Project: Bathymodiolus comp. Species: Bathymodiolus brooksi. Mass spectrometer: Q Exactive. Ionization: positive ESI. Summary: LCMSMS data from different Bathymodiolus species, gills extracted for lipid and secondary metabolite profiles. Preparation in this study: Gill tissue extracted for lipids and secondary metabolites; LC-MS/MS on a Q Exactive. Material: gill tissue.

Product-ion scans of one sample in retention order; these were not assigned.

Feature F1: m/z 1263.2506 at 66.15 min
146.9817: 16, 519.8540: 13, 520.8526: 9
521.8492: 41, 522.8508: 12, 523.8472: 33
524.8501: 8, 525.8477: 14, 574.6744: 9
576.6698: 14, 609.7791: 9, 615.7698: 45
616.7720: 38, 617.7692: 83, 618.7772: 8
641.7493: 42, 642.7507: 39, 643.7479: 100
644.7513: 14, 659.7599: 19, 660.7594: 15
661.7580: 42

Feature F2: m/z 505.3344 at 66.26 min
69.0706: 1, 71.0736: 1, 81.0705: 1
83.0860: 1, 86.0970: 19, 87.1002: 1
90.9773: 1, 95.0859: 1, 97.1016: 1
125.0000: 3, 163.0155: 5, 181.0260: 3
184.0734: 2, 274.8722: 1, 338.8014: 2
340.7981: 2, 342.7970: 1, 364.7801: 2
366.7790: 1, 445.2719: 5, 446.2758: 2
505.3364: 100

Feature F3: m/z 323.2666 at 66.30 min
59.0499: 6, 66.9849: 2, 232.8353: 4
250.8458: 3, 262.2141: 100, 263.2177: 8
264.2292: 4, 269.8932: 2, 276.8248: 3
294.8357: 32, 295.8357: 4, 308.2437: 5
323.2654: 14

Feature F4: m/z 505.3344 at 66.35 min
69.0706: 1, 71.0736: 1, 81.0705: 1
83.0860: 1, 86.0969: 29, 87.1003: 2
95.0859: 1, 97.1015: 1, 109.1015: 1
121.1013: 1, 124.9999: 5, 163.0155: 7
181.0260: 4, 184.0732: 2, 274.8712: 1
338.8006: 2, 340.7984: 2, 342.7970: 1
364.7803: 1, 445.2713: 7, 446.2749: 3
505.3367: 100

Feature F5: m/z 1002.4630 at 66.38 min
71.0735: 3, 81.0704: 3, 83.0858: 2
86.0969: 32, 90.9773: 3, 95.0860: 4
104.1074: 2, 146.9818: 100, 184.0733: 4
439.2214: 3, 504.3469: 3, 575.5017: 26
576.5010: 3, 595.4696: 4, 596.4701: 3
597.4848: 59, 598.4893: 13, 721.4767: 8
732.4522: 3, 780.5433: 3

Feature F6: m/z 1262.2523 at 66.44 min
146.9818: 9, 442.7682: 7, 444.7621: 6
519.8519: 31, 520.8517: 8, 521.8494: 35
522.8497: 9, 523.8469: 22, 574.6712: 13
600.6849: 6, 613.7724: 36, 614.7737: 29
615.7709: 93, 616.7742: 11, 639.7524: 33
640.7538: 34, 641.7498: 100, 642.7530: 13
657.7651: 15, 658.7645: 17, 659.7606: 48
685.4336: 10

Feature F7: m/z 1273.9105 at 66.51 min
146.9818: 3, 611.4643: 20, 612.4671: 3
685.4351: 100, 686.4385: 14

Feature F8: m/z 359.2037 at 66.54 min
57.0708: 3, 59.0501: 2, 69.0707: 1
71.0862: 1, 90.9772: 3, 197.1153: 2
256.8792: 1, 259.1165: 1, 273.8878: 1
276.8705: 1, 280.2277: 2, 282.9135: 1
296.2948: 2, 297.2256: 1, 297.2982: 13
298.2389: 3, 298.3019: 2, 301.1262: 1
302.8672: 1, 313.1010: 1, 313.1992: 7
359.2042: 100

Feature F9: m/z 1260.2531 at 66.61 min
146.9816: 7, 184.0733: 5, 442.7683: 6
517.8539: 20, 518.8538: 6, 519.8519: 36
520.8543: 8, 521.8497: 27, 570.6714: 6
572.6753: 12, 598.6859: 8, 611.7748: 28
612.7761: 20, 613.7733: 88, 614.7755: 9
637.7543: 29, 638.7559: 23, 639.7522: 100
640.7543: 10, 655.7665: 12, 656.7674: 10
657.7625: 42

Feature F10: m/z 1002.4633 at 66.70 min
71.0736: 4, 81.0704: 4, 86.0970: 37
95.0860: 4, 109.1012: 3, 146.9818: 100
184.0730: 5, 311.2578: 3, 504.3470: 3
575.5040: 25, 576.5049: 4, 595.4640: 3
597.4854: 81, 598.4880: 14, 721.4797: 9
780.5518: 4

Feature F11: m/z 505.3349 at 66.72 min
69.0707: 1, 71.0736: 1, 81.0705: 1
83.0862: 1, 86.0969: 21, 87.1001: 1
95.0859: 1, 124.9999: 4, 163.0154: 5
181.0259: 4, 184.0733: 2, 274.8712: 1
338.8011: 1, 340.7990: 1, 342.7975: 1
364.7811: 1, 366.7758: 1, 368.7762: 1
445.2717: 4, 446.2749: 2, 447.2865: 1
505.3359: 100

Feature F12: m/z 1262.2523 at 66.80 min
146.9814: 10, 184.0741: 7, 444.7642: 8
517.8541: 7, 519.8517: 34, 520.8530: 8
521.8499: 37, 522.8528: 11, 523.8477: 26
574.6697: 14, 600.6880: 9, 613.7718: 37
614.7740: 32, 615.7711: 96, 616.7775: 9
639.7523: 42, 640.7523: 37, 641.7500: 100
642.7516: 9, 657.7637: 17, 658.7625: 13
659.7609: 51

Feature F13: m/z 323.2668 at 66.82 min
59.0499: 4, 109.0505: 2, 232.8356: 5
250.8459: 3, 262.2141: 100, 263.2174: 7
264.2293: 4, 269.8946: 2, 276.8249: 2
294.8357: 28, 295.8358: 4, 308.2437: 4
323.2654: 14

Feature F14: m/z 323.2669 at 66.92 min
59.0499: 5, 232.8352: 6, 250.8456: 2
262.2142: 100, 263.2177: 7, 264.2299: 4
276.8255: 2, 294.8357: 29, 295.8372: 4
308.2437: 5, 323.2659: 15

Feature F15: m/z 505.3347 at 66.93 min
66.9063: 1, 69.0704: 1, 81.0704: 1
86.0970: 13, 87.1002: 1, 90.9772: 1
95.0861: 1, 125.0001: 3, 163.0154: 3
181.0259: 3, 184.0737: 1, 274.8726: 1
338.8016: 2, 340.7988: 1, 342.7969: 1
364.7799: 1, 366.7797: 1, 368.7770: 1
445.2714: 3, 446.2742: 1, 447.2874: 1
505.3357: 100

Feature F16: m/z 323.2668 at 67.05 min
59.0500: 5, 82.0269: 2, 232.8358: 5
262.2142: 100, 263.2173: 9, 264.2302: 4
294.8357: 29, 295.8362: 4, 308.2429: 4
323.2657: 14

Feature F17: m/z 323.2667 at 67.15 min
59.0500: 5, 82.0270: 2, 136.0734: 2
232.8345: 4, 262.2141: 100, 263.2176: 9
264.2287: 3, 294.8357: 25, 295.8374: 3
300.8685: 2, 308.2431: 4, 323.2655: 15

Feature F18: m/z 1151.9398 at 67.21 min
86.0969: 14, 104.1071: 5, 125.0001: 3
146.9817: 10, 184.0733: 47, 185.0767: 2
464.3514: 2, 476.3121: 2, 587.4641: 100
588.4672: 9, 623.4995: 2

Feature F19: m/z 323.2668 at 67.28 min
59.0499: 4, 101.0602: 2, 232.8359: 4
250.8469: 2, 262.2143: 100, 263.2178: 8
264.2301: 4, 294.8357: 25, 295.8360: 3
308.2436: 4, 323.2658: 13

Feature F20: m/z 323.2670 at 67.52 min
59.0500: 4, 82.0270: 2, 232.8353: 4
249.2065: 2, 262.2142: 100, 263.2178: 7
264.2296: 3, 276.8253: 2, 294.8357: 22
295.8356: 3, 308.2429: 5, 323.2657: 15

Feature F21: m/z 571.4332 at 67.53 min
59.0499: 3, 89.0603: 2, 175.0731: 4
471.3446: 31, 472.3481: 4, 486.3683: 100
487.3720: 15, 571.4301: 9

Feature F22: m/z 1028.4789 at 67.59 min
81.0703: 3, 83.0861: 2, 86.0970: 33
95.0859: 3, 121.1016: 2, 135.1167: 2
146.9818: 100, 184.0738: 5, 311.2580: 10
493.2694: 4, 601.5180: 21, 602.5211: 5
623.5005: 94, 624.5035: 16, 681.4819: 4
747.4936: 9, 748.5042: 3, 806.5641: 3

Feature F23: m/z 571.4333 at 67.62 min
175.0731: 4, 471.3447: 32, 472.3478: 5
486.3682: 100, 487.3715: 15, 571.4324: 8

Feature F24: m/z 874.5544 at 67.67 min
67.0549: 3, 69.0707: 3, 71.0737: 4
81.0704: 3, 83.0860: 4, 86.0970: 43
95.0860: 3, 97.1016: 2, 104.1075: 3
146.9818: 90, 184.0731: 4, 311.2582: 8
476.3142: 4, 493.2697: 3, 530.3630: 5
601.5193: 22, 602.5219: 4, 623.5005: 100
624.5035: 17, 747.4933: 12, 748.4917: 4
806.5703: 5

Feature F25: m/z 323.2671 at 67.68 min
59.0499: 4, 82.0268: 2, 232.8356: 3
262.2141: 100, 263.2174: 8, 264.2292: 3
294.8356: 22, 295.8367: 2, 308.2426: 5
323.2655: 15

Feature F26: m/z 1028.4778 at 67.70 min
81.0703: 4, 83.0859: 3, 86.0970: 38
95.0858: 4, 109.1014: 2, 135.1166: 2
146.9817: 100, 184.0729: 6, 311.2577: 8
439.2225: 2, 476.3157: 2, 493.2704: 4
530.3624: 3, 601.5190: 20, 602.5234: 5
621.4826: 2, 623.5004: 98, 624.5033: 20
681.4832: 3, 747.4929: 11, 748.4958: 2
806.5704: 4

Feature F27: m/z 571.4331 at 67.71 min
59.0499: 3, 89.0600: 2, 90.9769: 3
175.0733: 4, 471.3445: 30, 472.3484: 4
486.3680: 100, 487.3716: 14, 571.4282: 11

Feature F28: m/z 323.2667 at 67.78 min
59.0499: 4, 109.0501: 2, 232.8354: 4
262.2142: 100, 263.2179: 9, 264.2298: 3
294.8358: 22, 295.8361: 2, 308.2432: 4
323.2657: 14

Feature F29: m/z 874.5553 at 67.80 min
66.9868: 4, 69.0705: 3, 71.0737: 4
81.0705: 3, 83.0862: 4, 86.0970: 45
95.0859: 4, 97.1016: 3, 104.1076: 4
146.9818: 98, 184.0738: 3, 311.2582: 8
476.3138: 3, 493.2690: 2, 530.3621: 3
601.5193: 23, 602.5239: 4, 623.5004: 100
624.5032: 20, 747.4921: 17, 748.4918: 3
806.5657: 5

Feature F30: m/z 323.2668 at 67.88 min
59.0499: 4, 82.0271: 2, 232.8347: 3
262.2142: 100, 263.2176: 8, 264.2300: 3
294.8358: 19, 295.8367: 2, 308.2426: 5
323.2657: 15

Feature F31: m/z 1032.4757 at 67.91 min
81.0704: 3, 83.0860: 3, 86.0970: 36
95.0860: 3, 104.1073: 2, 146.9818: 100
147.9856: 3, 184.0735: 7, 491.2560: 4
528.3440: 3, 601.5194: 18, 602.5217: 8
603.5235: 3, 623.5009: 73, 624.5044: 37
625.5064: 10, 747.4951: 8, 748.4993: 4
806.5589: 2

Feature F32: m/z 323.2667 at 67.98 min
59.0499: 4, 232.8352: 4, 262.2141: 100
263.2177: 7, 264.2288: 3, 294.8356: 19
295.8385: 2, 308.2425: 4, 323.2653: 14

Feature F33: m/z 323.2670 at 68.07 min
59.0500: 3, 232.8352: 3, 262.2141: 100
263.2176: 8, 264.2295: 3, 294.8358: 19
295.8364: 3, 308.2435: 5, 323.2659: 14

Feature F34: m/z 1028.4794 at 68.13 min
81.0704: 3, 83.0859: 3, 86.0969: 33
95.0858: 3, 109.1014: 2, 121.1012: 2
146.9818: 100, 184.0732: 5, 311.2567: 3
313.2727: 2, 491.2519: 3, 528.3457: 3
601.5186: 26, 602.5246: 4, 621.4853: 2
623.5005: 99, 624.5038: 20, 734.4638: 2
747.4936: 11, 748.4962: 2, 806.5641: 3

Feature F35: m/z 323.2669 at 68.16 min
59.0499: 3, 232.8352: 3, 262.2141: 100
263.2177: 7, 264.2289: 3, 294.8356: 17
295.8363: 2, 308.2433: 5, 323.2656: 13

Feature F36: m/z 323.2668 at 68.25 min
59.0499: 3, 82.0267: 2, 232.8355: 3
262.2141: 100, 263.2177: 7, 264.2298: 3
294.8357: 17, 295.8376: 2, 308.2433: 5
323.2657: 15

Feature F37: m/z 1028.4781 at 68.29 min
81.0705: 4, 86.0969: 35, 95.0860: 5
146.9817: 100, 184.0731: 6, 288.9235: 3
601.5194: 23, 602.5220: 4, 623.5002: 97
624.5034: 19, 747.4933: 10, 806.5649: 5

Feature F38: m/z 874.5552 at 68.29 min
69.0706: 3, 71.0736: 3, 81.0704: 3
83.0862: 3, 86.0969: 40, 90.9772: 5
95.0859: 4, 97.1016: 3, 104.1072: 3
146.9817: 88, 184.0734: 5, 491.2521: 4
528.3430: 4, 601.5184: 21, 623.5003: 100
624.5039: 18, 747.4924: 16, 806.5591: 3

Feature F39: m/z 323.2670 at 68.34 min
59.0499: 3, 82.0269: 2, 232.8350: 3
262.2141: 100, 263.2176: 8, 264.2289: 4
294.8357: 17, 308.2436: 4, 323.2656: 14

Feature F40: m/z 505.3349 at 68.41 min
67.0549: 1, 69.0706: 1, 71.0736: 1
81.0704: 1, 83.0861: 1, 86.0970: 13
87.1002: 1, 90.9773: 1, 95.0860: 1
109.1015: 1, 124.9999: 2, 163.0154: 4
181.0262: 2, 184.0738: 1, 338.8010: 1
340.7984: 1, 342.7968: 1, 364.7810: 1
445.2722: 4, 446.2751: 2, 447.2874: 1
505.3357: 100

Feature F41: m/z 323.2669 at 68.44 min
59.0500: 3, 232.8348: 2, 262.2141: 100
263.2173: 7, 264.2294: 4, 294.8354: 16
295.8376: 2, 308.2429: 4, 323.2655: 14

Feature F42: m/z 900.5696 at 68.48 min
71.0735: 4, 81.0704: 4, 83.0859: 4
86.0969: 44, 90.9772: 5, 95.0861: 4
146.9817: 100, 491.2541: 5, 528.3425: 3
627.5341: 24, 628.5331: 5, 649.5161: 97
650.5195: 23, 773.5082: 14, 774.5062: 3
832.5757: 5

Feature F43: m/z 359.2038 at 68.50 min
57.0706: 1, 59.0499: 1, 90.9772: 2
197.1151: 1, 255.1569: 1, 256.8795: 1
259.1163: 1, 266.9830: 1, 276.8681: 1
280.2266: 1, 296.2942: 1, 297.2981: 12
298.2381: 3, 298.3010: 2, 301.1253: 1
302.8683: 1, 313.1978: 6, 359.2041: 100

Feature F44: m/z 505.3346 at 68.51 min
57.0706: 1, 69.0705: 1, 71.0737: 1
81.0705: 1, 83.0861: 1, 86.0970: 21
87.1002: 1, 90.9771: 1, 95.0858: 1
97.1017: 1, 109.1013: 1, 121.1015: 1
125.0000: 3, 163.0155: 5, 181.0259: 2
184.0733: 1, 338.7999: 1, 340.7975: 1
364.7808: 1, 445.2720: 5, 446.2747: 3
505.3362: 100

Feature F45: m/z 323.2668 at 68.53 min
59.0500: 3, 232.8354: 2, 262.2142: 100
263.2174: 9, 264.2295: 4, 294.8356: 14
308.2432: 5, 323.2657: 14

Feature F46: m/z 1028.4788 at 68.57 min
81.0704: 4, 83.0860: 3, 86.0970: 36
95.0859: 5, 146.9818: 94, 184.0735: 6
313.2745: 3, 341.3053: 5, 528.3454: 4
601.5200: 18, 623.5002: 100, 624.5039: 18
649.5109: 6, 747.4960: 11

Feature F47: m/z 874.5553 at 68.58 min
71.0736: 4, 86.0970: 40, 90.9771: 4
95.0861: 4, 104.1074: 3, 146.9819: 76
184.0737: 5, 313.2733: 3, 341.3058: 3
491.2551: 3, 528.3458: 4, 601.5185: 15
602.5193: 3, 623.5007: 100, 624.5052: 18
747.4952: 14, 806.5627: 5

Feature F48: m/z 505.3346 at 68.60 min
57.0707: 1, 69.0705: 1, 71.0736: 1
81.0704: 1, 83.0860: 1, 86.0970: 21
87.1002: 1, 90.9771: 1, 95.0859: 1
97.1016: 1, 109.1015: 1, 125.0000: 3
163.0154: 5, 181.0260: 2, 184.0734: 2
338.7994: 1, 340.7984: 1, 342.7966: 1
445.2718: 5, 446.2753: 2, 447.2863: 1
505.3358: 100

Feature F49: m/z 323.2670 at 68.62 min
59.0499: 3, 262.2142: 100, 263.2177: 8
264.2295: 4, 294.8356: 15, 308.2435: 5
323.2661: 15

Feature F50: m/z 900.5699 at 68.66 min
67.0550: 3, 71.0736: 3, 81.0705: 3
83.0863: 2, 86.0969: 36, 90.9771: 3
93.0706: 2, 95.0861: 2, 146.9818: 90
184.0733: 2, 291.9930: 2, 491.2538: 3
627.5350: 19, 628.5400: 4, 649.5162: 100
650.5193: 22, 773.5094: 12, 774.5135: 5
832.5801: 4

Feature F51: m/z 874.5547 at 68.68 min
67.0548: 2, 81.0704: 2, 86.0970: 41
90.9771: 5, 146.9818: 81, 184.0738: 5
220.9351: 2, 313.2746: 4, 341.3049: 5
491.2544: 2, 500.3121: 3, 601.5190: 16
623.5007: 100, 624.5049: 18, 747.4943: 13
806.5599: 4

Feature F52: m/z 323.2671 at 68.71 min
59.0499: 3, 262.2141: 100, 263.2174: 8
264.2298: 4, 294.8358: 14, 308.2436: 5
323.2663: 14

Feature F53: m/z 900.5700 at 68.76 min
71.0736: 3, 81.0703: 4, 83.0859: 3
86.0969: 38, 90.9771: 4, 95.0861: 4
104.1074: 3, 121.1013: 3, 146.9818: 91
184.0742: 3, 291.9914: 3, 367.3193: 2
627.5332: 19, 628.5369: 4, 649.5162: 100
650.5195: 22, 773.5083: 14, 832.5855: 5
900.5759: 5

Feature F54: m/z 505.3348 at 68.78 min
69.0704: 1, 71.0736: 1, 83.0859: 1
86.0970: 13, 87.1001: 1, 90.9770: 1
95.0859: 1, 124.9998: 2, 163.0154: 3
181.0258: 2, 184.0735: 1, 338.8015: 1
340.7986: 1, 342.7967: 1, 364.7806: 1
445.2716: 3, 446.2784: 1, 447.2873: 1
505.3355: 100

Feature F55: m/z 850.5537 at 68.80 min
59.0500: 10, 71.0736: 5, 71.0862: 2
81.0704: 4, 83.0862: 4, 86.0970: 47
90.9771: 6, 95.0859: 5, 104.1073: 2
109.1016: 2, 146.9818: 100, 184.0732: 7
248.0027: 2, 291.9915: 2, 577.5193: 28
578.5235: 4, 599.5008: 62, 600.5042: 11
623.5014: 2, 649.5192: 4, 723.4941: 14
782.5599: 4

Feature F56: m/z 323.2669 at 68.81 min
59.0499: 3, 82.0269: 2, 232.8360: 2
262.2141: 100, 263.2177: 8, 264.2299: 4
294.8357: 11, 308.2433: 5, 323.2657: 15

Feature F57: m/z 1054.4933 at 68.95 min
81.0705: 2, 86.0970: 31, 93.0703: 2
95.0860: 3, 109.1015: 2, 146.9818: 75
184.0739: 5, 367.3208: 6, 463.2219: 4
599.4999: 2, 627.5352: 14, 628.5372: 2
649.5167: 100, 650.5192: 19, 773.5106: 8

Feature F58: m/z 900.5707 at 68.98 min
71.0737: 4, 81.0705: 2, 86.0970: 34
90.9771: 3, 95.0861: 3, 146.9818: 75
367.3201: 6, 463.2225: 3, 627.5353: 13
628.5408: 2, 649.5165: 100, 650.5197: 23
773.5087: 12, 774.5140: 4, 832.5812: 4
900.5704: 2

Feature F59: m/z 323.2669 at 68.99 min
59.0500: 2, 262.2143: 100, 263.2176: 9
264.2292: 3, 294.8360: 11, 308.2426: 4
323.2660: 14

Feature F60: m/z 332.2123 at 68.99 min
98.9846: 5, 242.8637: 2, 259.8774: 4
260.8748: 12, 268.2635: 4, 269.2668: 10
270.2699: 35, 271.2730: 3, 286.8541: 4
303.8675: 5, 304.8647: 15, 332.2124: 100
